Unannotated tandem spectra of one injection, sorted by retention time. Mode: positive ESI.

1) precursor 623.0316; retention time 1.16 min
strong (>30%): 623.025 540.001 477.984 558.011 475.989 393.971 455.983
medium (5-30%): 331.955 413.975 289.943

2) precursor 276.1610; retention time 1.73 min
strong (>30%): 234.957 198.936 216.948
medium (5-30%): 252.967 235.959 236.957 180.926
weak (<5%): 208.932 254.965

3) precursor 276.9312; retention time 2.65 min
strong (>30%): 234.956
medium (5-30%): 198.938 252.966 216.947 235.953 236.958 180.928
weak (<5%): 253.968 208.931 199.938

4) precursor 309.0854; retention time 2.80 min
strong (>30%): 263.086
medium (5-30%): 206.088 309.087 264.089 205.080 281.093 207.094 269.927 217.079 245.075

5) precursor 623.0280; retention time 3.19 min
strong (>30%): 540.006 623.033 477.992 393.974
medium (5-30%): 558.016 475.994 331.955 455.987 413.976 287.949

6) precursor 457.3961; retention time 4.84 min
strong (>30%): 457.397
medium (5-30%): 398.324 380.314 399.329
weak (<5%): 381.314 158.089 282.280 334.311 336.326 247.244

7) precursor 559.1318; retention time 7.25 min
strong (>30%): 301.212
medium (5-30%): 559.125 302.215

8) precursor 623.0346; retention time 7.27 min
strong (>30%): 540.005 623.029 558.012 475.993 477.987
medium (5-30%): 393.972 455.988 413.979 331.955 415.971

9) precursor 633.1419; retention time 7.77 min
strong (>30%): 633.149
weak (<5%): 631.443

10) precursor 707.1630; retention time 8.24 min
strong (>30%): 707.166
weak (<5%): 705.476

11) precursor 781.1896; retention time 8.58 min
strong (>30%): 781.185
weak (<5%): 779.508

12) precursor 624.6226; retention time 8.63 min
strong (>30%): 622.025 624.626
medium (5-30%): 340.354 311.296 540.003 623.027 477.981 393.964 341.361 455.988

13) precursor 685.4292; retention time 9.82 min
strong (>30%): 685.433

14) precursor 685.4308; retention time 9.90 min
strong (>30%): 685.436

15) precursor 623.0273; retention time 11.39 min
strong (>30%): 623.029 540.003 477.986 558.015 393.970 475.991
medium (5-30%): 331.953 455.984 413.976 351.960

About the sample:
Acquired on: micrOTOF-Q II
Sample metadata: run type: medium control; medium: solid medium; time: 96 hours
Data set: Lychnophora ericoides Endophytes Coculture 02
